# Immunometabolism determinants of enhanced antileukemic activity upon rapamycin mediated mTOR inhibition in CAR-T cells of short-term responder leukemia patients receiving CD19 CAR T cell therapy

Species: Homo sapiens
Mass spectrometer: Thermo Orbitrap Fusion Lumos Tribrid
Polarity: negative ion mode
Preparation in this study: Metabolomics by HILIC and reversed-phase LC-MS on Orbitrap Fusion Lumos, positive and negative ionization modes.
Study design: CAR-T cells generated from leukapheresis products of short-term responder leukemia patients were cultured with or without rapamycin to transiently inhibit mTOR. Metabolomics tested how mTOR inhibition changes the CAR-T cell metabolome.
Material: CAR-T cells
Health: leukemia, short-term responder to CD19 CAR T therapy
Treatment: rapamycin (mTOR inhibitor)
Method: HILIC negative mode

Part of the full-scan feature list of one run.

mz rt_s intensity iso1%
281.0991 554 8.8e4 -
114.0197 554 7.0e4 -
88.0405 554 6.2e4 -
318.0293 554 6.0e4 -
101.0245 555 2.0e5 -
127.0013 555 7.5e4 -
116.9342 555 6.9e4 -
269.0878 555 1.7e5 10
271.9630 555 1.3e5 -
171.9469 557 4.1e5 -
104.0100 557 3.2e5 12
189.0405 557 9.2e4 -
118.9269 557 6.3e4 -
243.9680 559 4.0e5 9
187.0419 559 7.2e4 -
119.0350 559 5.2e5 -
137.0356 559 6.3e4 -
127.0765 560 2.1e5 -
105.0161 560 5.1e4 -
75.0087 561 5.5e5 -
257.9837 561 1.9e5 11
173.0819 561 2.0e5 -
125.8999 563 2.6e5 -
146.9830 563 5.8e4 -
227.0592 563 5.6e4 -
221.0601 563 2.1e5 -
89.0271 563 1.5e5 -
262.9896 563 9.7e4 -
168.9974 563 8.9e4 -
148.9912 563 8.1e4 -
123.9021 564 5.2e5 -
274.0867 564 1.8e5 10
209.9341 564 1.7e5 -
116.0099 564 1.0e5 -
116.9342 564 6.8e4 -
288.9088 565 3.7e5 -
249.0551 565 2.4e5 9
272.8832 565 1.7e5 -
287.9116 565 1.2e5 -
292.8915 565 1.1e5 -
234.9210 565 1.0e5 -
127.8973 565 7.9e4 -
268.9014 565 7.0e4 -
310.9022 565 6.9e4 -
278.0005 565 6.4e4 -
94.9251 565 6.4e5 -
132.9003 565 4.1e5 -
137.8919 565 3.0e5 -
239.9054 565 1.2e5 -
241.9026 565 9.7e4 -
170.0823 565 7.6e4 -
116.0099 566 1.1e5 -
313.9310 566 9.6e4 -
174.9537 566 8.3e4 -
232.9247 567 6.2e5 -
250.9816 567 2.9e5 -
252.9785 567 1.2e5 -
212.9276 567 9.2e4 -
364.8894 567 9.1e4 28
219.0444 567 6.8e4 -
211.9309 567 6.6e4 -
289.9083 567 5.1e4 -
233.9242 567 9.0e4 -
256.9611 568 6.0e4 -
132.9532 568 4.3e4 -
116.9340 569 6.4e4 -
291.0769 569 5.0e4 -
189.8615 569 4.4e4 -
175.0012 570 8.1e4 -
154.9283 570 4.3e4 -
153.8687 571 5.8e5 -
199.8050 571 4.8e5 -
259.8161 571 4.1e5 -
121.0295 571 2.1e5 -
169.8341 571 1.9e5 -
261.8924 571 1.8e5 -
167.8367 571 1.6e5 -
263.8895 571 1.2e5 -
219.8454 571 1.0e5 -
201.8021 571 9.4e4 -
299.8661 571 8.6e4 -
209.9490 571 8.3e4 -
171.8315 571 8.2e4 -
130.9573 571 7.8e4 -
297.8692 571 7.4e4 -
256.8220 571 7.0e4 -
258.8188 571 6.8e4 -
221.8425 571 6.2e4 -
224.0243 571 6.0e4 -
182.9301 571 5.9e4 -
253.8268 571 5.8e4 -
261.8129 571 5.4e4 -
116.0100 572 1.5e5 -
156.9446 572 5.9e4 -
315.8336 572 4.7e4 -
119.0170 573 4.5e5 -
173.0042 573 2.3e5 -
213.8798 573 2.2e5 -
156.9909 573 2.0e5 -
297.8228 573 1.4e5 -
